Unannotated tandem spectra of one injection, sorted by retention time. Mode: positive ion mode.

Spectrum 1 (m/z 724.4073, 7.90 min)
{638.336, 1000}
{706.673, 301}
{637.371, 251}
{707.586, 148}
{714.447, 118}
{621.363, 107}
{675.406, 102}
{690.637, 85}
{705.661, 53}
{689.423, 48}
{665.503, 45}
{692.569, 39}
{713.188, 36}
{674.552, 28}
{501.259, 27}
{695.317, 27}
{174.002, 25}
{494.403, 25}
{663.402, 23}
{608.495, 23}
{642.602, 22}
{643.341, 21}

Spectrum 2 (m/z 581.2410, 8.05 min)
{581.241, 1000}
{525.179, 924}
{393.086, 437}
{337.023, 282}
{469.117, 210}
{184.073, 88}
{239.046, 62}
{147.117, 50}
{295.109, 35}
{104.107, 30}

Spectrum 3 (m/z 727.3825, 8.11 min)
{669.330, 1000}
{613.267, 744}
{369.182, 382}
{557.206, 187}
{727.389, 59}
{313.119, 44}
{235.996, 34}
{621.287, 32}
{302.724, 29}
{465.009, 29}
{610.430, 28}
{171.032, 27}
{143.932, 24}
{692.125, 24}
{298.854, 23}

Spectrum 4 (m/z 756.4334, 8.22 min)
{747.271, 1000}
{669.317, 854}
{748.055, 145}
{635.480, 102}
{756.426, 102}
{738.618, 81}
{341.921, 65}
{653.038, 61}
{739.555, 53}
{696.286, 49}
{634.755, 39}
{363.952, 33}
{726.117, 32}
{698.413, 30}
{703.549, 27}
{386.034, 27}
{565.325, 27}
{671.293, 27}
{591.679, 25}
{725.289, 25}
{221.021, 24}
{697.371, 23}

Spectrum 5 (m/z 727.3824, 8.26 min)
{669.331, 1000}
{613.268, 842}
{369.182, 357}
{557.199, 209}
{424.835, 76}
{308.054, 76}
{429.155, 70}
{543.786, 67}
{523.739, 66}
{179.105, 66}
{262.229, 62}
{500.079, 60}
{374.288, 55}

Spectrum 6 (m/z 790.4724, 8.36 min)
{773.540, 1000}
{772.636, 615}
{591.350, 534}
{732.438, 502}
{730.398, 336}
{687.251, 178}
{733.355, 176}
{705.251, 175}
{708.469, 152}
{605.563, 137}
{731.352, 134}
{729.658, 131}
{596.615, 121}
{709.213, 119}
{674.014, 107}
{747.433, 107}
{771.786, 105}
{755.478, 99}
{686.512, 98}
{707.740, 98}
{746.276, 96}
{779.513, 92}

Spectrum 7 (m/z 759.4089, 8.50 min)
{401.208, 1000}
{245.094, 185}
{701.356, 135}
{241.062, 108}
{283.263, 89}
{184.073, 67}
{164.920, 54}
{284.266, 46}
{371.198, 33}
{189.031, 33}
{301.157, 32}
{639.450, 31}
{677.401, 28}
{345.145, 21}
{301.211, 20}

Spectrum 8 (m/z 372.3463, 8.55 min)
{283.263, 1000}
{372.347, 346}

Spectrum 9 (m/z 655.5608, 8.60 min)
{301.211, 1000}
{375.183, 294}
{301.141, 168}
{104.992, 118}
{573.417, 89}
{377.198, 83}
{184.072, 65}
{373.164, 50}
{393.194, 24}

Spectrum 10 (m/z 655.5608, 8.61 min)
{375.186, 1000}
{301.191, 987}
{573.469, 359}
{377.080, 337}
{599.269, 245}
{524.412, 215}
{637.461, 168}
{374.255, 136}
{638.473, 115}
{597.477, 112}
{373.231, 109}
{596.796, 74}
{595.253, 74}
{393.233, 58}
{399.082, 47}
{527.522, 42}
{367.277, 39}
{557.320, 38}
{517.327, 33}
{543.156, 27}
{598.310, 27}
{579.238, 24}

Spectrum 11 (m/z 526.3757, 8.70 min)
{508.375, 1000}
{184.060, 928}
{507.416, 420}
{185.029, 366}
{186.065, 206}
{509.335, 50}
{506.493, 37}
{327.233, 20}

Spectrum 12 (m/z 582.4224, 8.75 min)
{565.257, 1000}
{573.325, 734}
{574.062, 428}
{526.214, 221}
{524.293, 174}
{283.223, 127}
{563.930, 113}
{441.794, 74}
{461.230, 67}
{525.223, 66}
{522.264, 64}
{371.165, 49}
{497.261, 49}
{461.865, 42}
{414.906, 42}
{397.071, 42}
{566.230, 41}
{523.187, 36}
{297.954, 34}
{301.148, 29}
{508.335, 28}
{494.534, 28}

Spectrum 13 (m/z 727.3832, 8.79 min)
{327.223, 1000}
{709.353, 481}
{669.555, 406}
{645.475, 367}
{691.506, 267}
{668.867, 231}
{667.478, 231}
{328.389, 150}
{708.503, 141}
{624.331, 138}
{666.525, 113}
{651.463, 113}
{644.475, 110}
{642.502, 88}
{629.489, 83}
{710.206, 73}
{376.077, 67}
{184.084, 67}
{547.387, 67}
{607.377, 65}
{718.564, 64}
{613.473, 55}

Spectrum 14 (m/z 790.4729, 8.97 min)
{773.624, 1000}
{772.734, 891}
{591.478, 348}
{707.568, 288}
{708.666, 265}
{687.265, 189}
{605.463, 184}
{730.534, 134}
{731.569, 129}
{546.578, 111}
{716.216, 106}
{732.530, 97}
{754.533, 83}
{704.562, 74}
{760.633, 73}
{547.438, 73}
{485.300, 72}
{495.193, 71}
{771.689, 69}
{508.302, 69}
{507.350, 65}
{265.193, 62}

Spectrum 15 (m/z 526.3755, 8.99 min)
{507.346, 1000}
{508.301, 436}
{184.036, 272}
{185.057, 86}
{506.731, 49}
{186.036, 24}

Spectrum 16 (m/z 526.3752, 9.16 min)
{508.353, 1000}
{507.358, 605}
{184.060, 288}
{185.053, 115}
{506.504, 62}
{186.067, 53}

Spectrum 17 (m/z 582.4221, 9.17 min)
{565.378, 1000}
{524.365, 581}
{526.171, 222}
{283.219, 183}
{564.571, 89}
{552.309, 67}
{354.201, 63}
{553.048, 36}
{525.304, 31}
{547.461, 24}
{563.666, 23}
{353.121, 22}
{527.092, 21}

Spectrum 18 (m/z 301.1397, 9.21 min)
{301.137, 1000}
{283.289, 190}
{284.253, 62}
{245.072, 46}
{240.232, 25}
{257.076, 21}
{155.094, 16}
{241.149, 15}
{255.195, 15}
{227.203, 14}
{185.113, 11}
{199.014, 10}
{167.196, 8}
{228.220, 8}
{175.029, 7}
{258.184, 7}
{272.773, 7}
{259.884, 7}
{282.334, 7}
{171.102, 6}
{255.961, 6}
{265.195, 6}

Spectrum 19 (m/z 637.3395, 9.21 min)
{581.281, 1000}
{637.341, 972}
{353.188, 947}
{525.219, 237}
{165.031, 129}
{297.125, 112}
{241.062, 74}
{229.099, 23}

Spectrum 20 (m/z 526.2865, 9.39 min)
{465.234, 1000}
{526.287, 732}
{167.980, 232}
{184.073, 190}
{104.107, 74}
{185.077, 56}
{483.245, 40}
{185.990, 24}
{186.078, 21}

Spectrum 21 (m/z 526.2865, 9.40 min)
{465.247, 1000}
{508.431, 131}
{509.395, 124}
{507.432, 63}
{327.246, 56}
{482.366, 31}
{167.945, 26}
{184.058, 26}

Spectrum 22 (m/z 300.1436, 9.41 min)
{283.244, 1000}
{282.288, 250}
{239.923, 185}
{258.851, 99}
{166.034, 83}
{242.204, 61}
{130.050, 60}
{200.103, 39}
{255.267, 38}
{243.275, 32}
{270.019, 27}
{257.215, 24}

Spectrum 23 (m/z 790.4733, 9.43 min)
{772.651, 1000}
{773.636, 697}
{591.401, 211}
{730.484, 192}
{771.852, 169}
{731.456, 100}
{633.503, 82}
{705.266, 79}
{732.511, 78}
{664.385, 74}
{729.709, 67}
{709.172, 57}
{733.380, 51}
{265.216, 46}
{746.089, 45}
{754.668, 44}
{679.407, 44}
{747.209, 42}
{177.112, 41}
{688.303, 40}
{547.527, 39}
{441.378, 38}

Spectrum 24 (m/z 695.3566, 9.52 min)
{637.528, 1000}
{677.669, 327}
{613.186, 305}
{635.430, 231}
{678.543, 226}
{636.805, 219}
{677.012, 181}
{621.491, 137}
{634.716, 121}
{659.423, 119}
{445.314, 101}
{457.551, 95}
{596.165, 84}
{618.692, 83}
{663.666, 83}
{610.367, 82}
{686.528, 72}
{395.403, 69}
{651.306, 69}
{639.370, 67}
{650.584, 65}
{608.361, 64}

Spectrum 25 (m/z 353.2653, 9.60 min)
{353.266, 1000}
{282.161, 16}
{164.921, 15}
{109.101, 12}
{123.117, 10}
{128.954, 8}
{195.773, 7}
{95.085, 7}
{291.223, 6}
{177.095, 5}
{209.079, 5}
{253.884, 5}

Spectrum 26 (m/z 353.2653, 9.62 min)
{335.315, 1000}
{317.379, 473}
{293.052, 331}
{279.286, 236}
{264.998, 200}
{282.119, 198}
{295.151, 197}
{221.248, 186}
{123.041, 185}
{239.159, 182}
{235.074, 141}
{223.026, 141}
{247.222, 127}
{311.103, 127}
{309.092, 127}
{223.794, 112}
{261.325, 109}
{311.916, 104}
{294.339, 104}
{203.198, 100}
{165.029, 93}
{173.171, 85}

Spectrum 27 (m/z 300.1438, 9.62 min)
{283.314, 1000}
{282.311, 848}
{240.222, 185}
{258.149, 131}
{272.184, 119}
{264.198, 114}
{155.054, 112}
{175.171, 106}
{236.260, 91}
{246.300, 83}
{276.790, 63}
{258.905, 56}
{114.087, 54}
{98.089, 53}
{138.947, 52}
{239.259, 49}
{143.106, 49}
{245.297, 28}

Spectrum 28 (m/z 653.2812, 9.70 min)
{597.240, 1000}
{636.509, 278}
{369.172, 141}
{635.547, 127}
{541.158, 81}
{309.310, 65}
{373.218, 57}
{310.324, 47}
{447.150, 41}
{385.258, 21}

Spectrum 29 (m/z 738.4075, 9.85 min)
{738.407, 1000}
{548.273, 214}
{213.125, 119}
{191.143, 19}
{530.262, 9}
{532.279, 6}

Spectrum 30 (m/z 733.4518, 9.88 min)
{716.431, 1000}
{651.389, 626}
{673.341, 375}
{715.379, 289}
{698.444, 281}
{697.370, 268}
{675.366, 261}
{724.562, 171}
{546.582, 169}
{548.360, 150}
{635.459, 146}
{689.227, 120}
{660.078, 119}
{648.481, 105}
{604.302, 93}
{674.380, 79}
{547.447, 78}
{725.507, 71}
{613.515, 70}
{722.655, 65}
{647.648, 65}
{554.277, 60}

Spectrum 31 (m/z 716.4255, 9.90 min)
{410.169, 1000}
{207.100, 588}
{548.114, 532}
{660.311, 377}
{604.384, 189}
{699.589, 122}
{508.277, 102}
{191.131, 92}
{285.128, 89}
{698.495, 86}
{658.676, 46}
{503.345, 45}
{151.071, 45}
{510.306, 41}
{546.427, 37}
{466.129, 35}
{657.604, 32}
{452.226, 32}
{165.074, 31}
{656.581, 29}
{184.046, 27}
{398.161, 23}

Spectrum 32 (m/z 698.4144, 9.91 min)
{642.322, 1000}
{508.219, 292}
{452.134, 177}
{586.278, 87}
{191.103, 41}
{681.449, 30}

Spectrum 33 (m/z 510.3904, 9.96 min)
{493.506, 1000}
{492.377, 783}
{104.101, 751}
{510.396, 703}
{451.243, 333}
{184.061, 327}
{433.417, 299}
{452.298, 94}
{491.440, 73}
{442.251, 73}
{449.175, 55}
{450.013, 55}
{428.490, 53}
{466.293, 53}
{309.263, 48}
{325.288, 45}
{478.569, 40}
{320.333, 38}
{429.169, 34}
{397.047, 32}
{125.039, 30}
{465.460, 26}

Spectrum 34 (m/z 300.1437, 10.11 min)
{283.351, 1000}
{282.306, 341}
{240.098, 315}
{254.317, 231}
{252.017, 178}
{258.808, 100}
{233.979, 86}
{167.957, 80}
{196.182, 76}
{241.952, 74}
{240.911, 73}
{233.089, 71}
{106.095, 52}
{200.003, 50}
{198.256, 42}
{226.183, 36}
{141.984, 32}
{255.039, 29}
{264.283, 26}

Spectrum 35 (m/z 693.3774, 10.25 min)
{635.455, 1000}
{676.435, 463}
{675.464, 455}
{674.550, 268}
{633.567, 257}
{617.365, 139}
{573.460, 129}
{657.500, 97}
{634.534, 91}
{611.416, 85}
{415.306, 82}
{632.374, 78}
{184.151, 71}
{647.010, 67}
{517.442, 63}
{413.311, 60}
{561.406, 55}
{595.413, 52}
{565.388, 48}
{608.570, 48}
{551.567, 47}
{607.688, 47}

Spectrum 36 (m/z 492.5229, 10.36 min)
{173.033, 1000}
{132.007, 161}
{434.471, 128}
{156.007, 113}
{114.980, 47}
{492.524, 32}
{132.991, 24}

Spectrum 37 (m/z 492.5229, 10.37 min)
{173.027, 1000}
{434.474, 363}
{155.968, 114}
{131.965, 104}
{114.959, 91}
{433.481, 62}
{474.343, 22}

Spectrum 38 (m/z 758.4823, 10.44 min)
{184.073, 1000}
{281.050, 412}
{341.018, 236}
{221.083, 177}
{415.039, 162}
{299.058, 154}
{283.261, 153}
{355.067, 145}
{147.065, 126}
{359.029, 112}
{149.044, 109}
{673.162, 101}
{669.702, 88}
{575.428, 85}
{699.910, 84}
{695.103, 82}
{201.252, 79}
{168.801, 76}
{171.021, 75}
{231.116, 74}
{405.827, 71}
{585.028, 69}

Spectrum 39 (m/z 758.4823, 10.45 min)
{700.134, 1000}
{280.971, 804}
{503.136, 633}
{698.257, 495}
{740.734, 359}
{741.537, 346}
{429.157, 314}
{740.029, 244}
{701.256, 243}
{699.148, 226}
{184.071, 205}
{512.223, 191}
{746.883, 168}
{502.433, 143}
{355.106, 133}
{415.209, 118}
{439.194, 87}
{682.767, 79}
{341.062, 78}
{702.424, 73}
{618.448, 72}
{660.523, 68}

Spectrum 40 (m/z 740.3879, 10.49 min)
{740.391, 1000}
{309.278, 147}
{550.252, 80}
{549.249, 49}
{557.412, 44}
{184.073, 34}
{165.057, 23}
{368.654, 22}
{423.429, 22}
{449.472, 22}
{538.729, 20}
{264.079, 20}
{376.077, 20}
{436.731, 20}
{390.385, 20}
{157.087, 19}
{469.052, 19}
{138.050, 18}
{95.080, 16}

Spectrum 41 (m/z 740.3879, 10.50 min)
{723.551, 1000}
{682.613, 826}
{681.481, 503}
{550.216, 488}
{309.242, 486}
{722.528, 192}
{549.243, 182}
{654.966, 156}
{680.554, 121}
{548.360, 120}
{704.299, 91}
{658.426, 85}
{421.228, 82}
{679.439, 79}
{668.495, 64}
{696.395, 55}
{557.466, 51}
{455.722, 51}
{731.393, 49}
{699.356, 48}
{721.589, 47}
{583.288, 42}

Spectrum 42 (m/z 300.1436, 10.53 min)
{240.157, 1000}
{155.164, 461}
{245.187, 232}
{270.016, 193}
{190.081, 171}
{211.858, 166}
{250.954, 164}
{195.856, 159}
{161.164, 123}
{242.251, 119}
{268.338, 96}
{223.236, 91}
{229.271, 91}
{109.139, 74}

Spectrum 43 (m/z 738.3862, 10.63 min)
{548.250, 1000}
{721.547, 631}
{678.247, 310}
{520.273, 236}
{656.561, 192}
{680.368, 186}
{720.280, 184}
{653.241, 184}
{629.813, 172}
{578.553, 153}
{465.289, 113}
{729.798, 109}
{302.111, 102}
{439.458, 97}
{679.168, 96}
{307.319, 84}
{619.583, 83}
{702.053, 82}
{454.269, 79}
{681.191, 78}
{694.289, 78}
{631.776, 76}

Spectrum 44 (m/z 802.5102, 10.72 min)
{745.363, 1000}
{742.629, 983}
{743.629, 831}
{784.654, 790}
{785.673, 773}
{717.042, 646}
{760.015, 548}
{744.458, 535}
{720.415, 506}
{741.672, 364}
{717.652, 327}
{721.481, 266}
{496.177, 263}
{518.169, 260}
{734.638, 216}
{766.582, 214}
{767.549, 194}
{684.771, 193}
{772.795, 193}
{746.218, 174}
{771.528, 158}
{405.254, 145}

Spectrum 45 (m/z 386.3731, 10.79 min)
{368.358, 1000}
{369.257, 754}
{350.353, 212}
{345.020, 199}
{341.338, 180}
{303.981, 170}
{327.993, 122}
{254.085, 109}
{340.281, 104}
{304.949, 97}
{327.080, 90}
{343.883, 90}
{314.286, 90}
{325.906, 88}
{211.074, 81}
{325.297, 78}
{152.115, 76}
{351.129, 70}
{284.840, 68}
{272.198, 66}
{255.062, 63}
{197.191, 62}

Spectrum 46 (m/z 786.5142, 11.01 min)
{568.269, 1000}
{350.096, 459}
{769.603, 288}
{726.293, 225}
{727.350, 177}
{768.469, 165}
{704.321, 131}
{728.402, 126}
{678.244, 123}
{702.033, 117}
{736.380, 116}
{701.004, 99}
{750.152, 97}
{705.367, 86}
{743.332, 72}
{668.972, 61}
{310.296, 56}
{730.457, 53}
{729.545, 53}
{689.467, 52}
{778.561, 51}
{309.281, 50}

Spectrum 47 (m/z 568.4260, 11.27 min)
{476.352, 1000}
{338.283, 329}
{430.319, 104}
{550.409, 80}
{475.710, 61}
{429.339, 49}
{458.385, 38}
{568.419, 35}
{551.417, 28}
{197.143, 20}

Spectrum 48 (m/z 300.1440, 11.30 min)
{282.204, 1000}
{283.330, 923}
{240.916, 350}
{281.239, 341}
{272.183, 254}
{242.073, 237}
{259.260, 202}
{228.130, 139}
{106.126, 90}
{135.141, 88}
{222.254, 86}
{290.937, 58}
{256.016, 58}
{187.120, 47}
{170.990, 36}
{264.082, 29}

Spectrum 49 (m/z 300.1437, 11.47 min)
{283.328, 1000}
{282.260, 717}
{201.068, 195}
{239.946, 193}
{279.692, 191}
{240.876, 148}
{272.175, 144}
{189.212, 132}
{150.159, 124}
{199.091, 118}
{254.878, 113}
{229.090, 90}
{268.183, 87}
{168.100, 81}
{276.918, 78}
{259.161, 64}
{270.190, 58}
{239.120, 52}
{265.240, 49}
{242.105, 34}
{286.285, 27}

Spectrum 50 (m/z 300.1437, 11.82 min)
{282.179, 1000}
{283.241, 972}
{239.896, 353}
{258.868, 326}
{242.206, 260}
{200.094, 250}
{265.744, 142}
{168.121, 130}
{257.881, 71}
{114.100, 66}
{111.130, 66}
{224.966, 65}
{259.972, 63}
{80.912, 58}
{243.296, 57}
{214.748, 56}
{156.074, 42}

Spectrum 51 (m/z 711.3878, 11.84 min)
{457.232, 1000}
{458.234, 297}
{454.292, 111}
{337.272, 101}
{439.222, 68}
{133.086, 67}
{626.421, 66}
{120.966, 62}
{184.074, 51}
{195.003, 51}
{625.416, 37}
{374.204, 30}
{359.251, 28}
{338.274, 26}
{230.249, 21}

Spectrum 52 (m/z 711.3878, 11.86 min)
{457.237, 1000}
{458.238, 345}
{653.537, 228}
{651.316, 227}
{626.506, 170}
{703.204, 152}
{692.696, 148}
{652.733, 135}
{341.393, 108}
{629.286, 98}
{693.568, 92}
{625.427, 79}
{459.276, 72}
{385.433, 70}
{454.394, 67}
{667.260, 59}
{374.251, 49}
{675.691, 43}
{694.368, 42}
{635.471, 41}
{623.467, 37}
{702.349, 35}

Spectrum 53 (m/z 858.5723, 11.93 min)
{858.584, 1000}
{798.197, 756}
{841.694, 602}
{840.544, 521}
{849.394, 502}
{773.348, 462}
{802.415, 442}
{776.851, 324}
{775.942, 290}
{816.392, 245}
{828.642, 230}
{640.284, 221}
{813.790, 194}
{328.793, 185}
{782.082, 179}
{678.360, 168}
{800.328, 163}
{823.633, 162}
{836.540, 151}
{764.124, 147}
{827.450, 146}
{576.317, 137}

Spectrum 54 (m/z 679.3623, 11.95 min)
{621.284, 1000}
{662.531, 827}
{661.422, 706}
{622.398, 274}
{663.580, 137}
{619.645, 102}
{595.791, 75}
{635.113, 60}
{547.077, 59}
{618.770, 58}
{644.620, 55}
{521.787, 52}
{639.518, 52}
{596.796, 51}
{597.574, 49}
{575.552, 47}
{617.501, 47}
{607.511, 44}
{624.430, 44}
{536.080, 44}
{309.305, 43}
{670.407, 42}

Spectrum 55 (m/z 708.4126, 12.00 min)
{622.259, 1000}
{621.289, 744}
{690.726, 426}
{184.056, 245}
{708.404, 241}
{691.622, 122}
{626.249, 116}
{651.326, 70}
{689.576, 68}
{668.385, 65}
{695.218, 51}
{371.356, 48}
{572.885, 37}
{565.267, 35}
{420.289, 34}
{567.452, 31}
{281.265, 28}
{650.196, 25}
{535.483, 25}
{219.169, 23}

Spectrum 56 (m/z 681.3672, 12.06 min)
{622.358, 1000}
{621.506, 424}
{639.342, 369}
{673.015, 329}
{681.367, 240}
{625.352, 167}
{547.099, 157}
{262.330, 134}
{207.784, 92}
{488.660, 80}
{565.241, 79}
{500.552, 70}
{501.506, 67}
{519.744, 63}
{469.516, 54}
{620.639, 54}
{405.916, 48}
{569.483, 43}
{566.357, 43}
{475.169, 37}
{576.916, 35}
{664.599, 33}

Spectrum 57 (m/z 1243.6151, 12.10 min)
{622.296, 1000}
{621.312, 584}
{623.350, 513}
{566.293, 29}
{509.174, 22}

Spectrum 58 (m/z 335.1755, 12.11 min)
{279.100, 1000}
{243.148, 470}
{271.164, 339}
{223.002, 249}
{277.124, 107}
{205.105, 104}
{281.167, 76}
{215.188, 73}
{213.181, 55}
{283.112, 36}
{159.105, 35}
{231.168, 30}
{193.062, 28}
{255.150, 27}
{295.289, 26}
{249.191, 23}
{317.246, 23}
{305.130, 22}
{279.745, 21}

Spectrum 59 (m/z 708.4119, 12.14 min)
{622.487, 1000}
{621.369, 729}
{626.742, 223}
{691.487, 168}
{689.586, 134}
{605.434, 132}
{648.601, 95}
{590.238, 93}
{604.170, 90}
{452.502, 86}
{649.884, 86}
{568.192, 84}
{182.916, 57}
{520.140, 57}
{643.392, 47}
{567.523, 42}
{184.029, 36}
{623.816, 35}
{199.226, 31}
{185.090, 30}
{411.444, 28}

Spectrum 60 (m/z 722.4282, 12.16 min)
{705.356, 1000}
{709.762, 71}
{640.715, 57}
{661.433, 52}
{636.949, 50}
{703.473, 45}
{617.470, 41}
{665.170, 41}
{662.515, 38}
{579.455, 38}
{602.771, 35}
{291.239, 34}
{685.527, 33}
{651.458, 29}
{681.292, 28}
{656.883, 25}
{705.984, 24}
{679.150, 23}
{309.243, 23}
{241.201, 22}
{533.792, 22}
{639.345, 22}

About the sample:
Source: Homo sapiens
Mass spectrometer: LTQ Velos ETD
Clinical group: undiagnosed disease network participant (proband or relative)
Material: blood plasma
Method: LC-MS/MS lipidomics positive mode
Data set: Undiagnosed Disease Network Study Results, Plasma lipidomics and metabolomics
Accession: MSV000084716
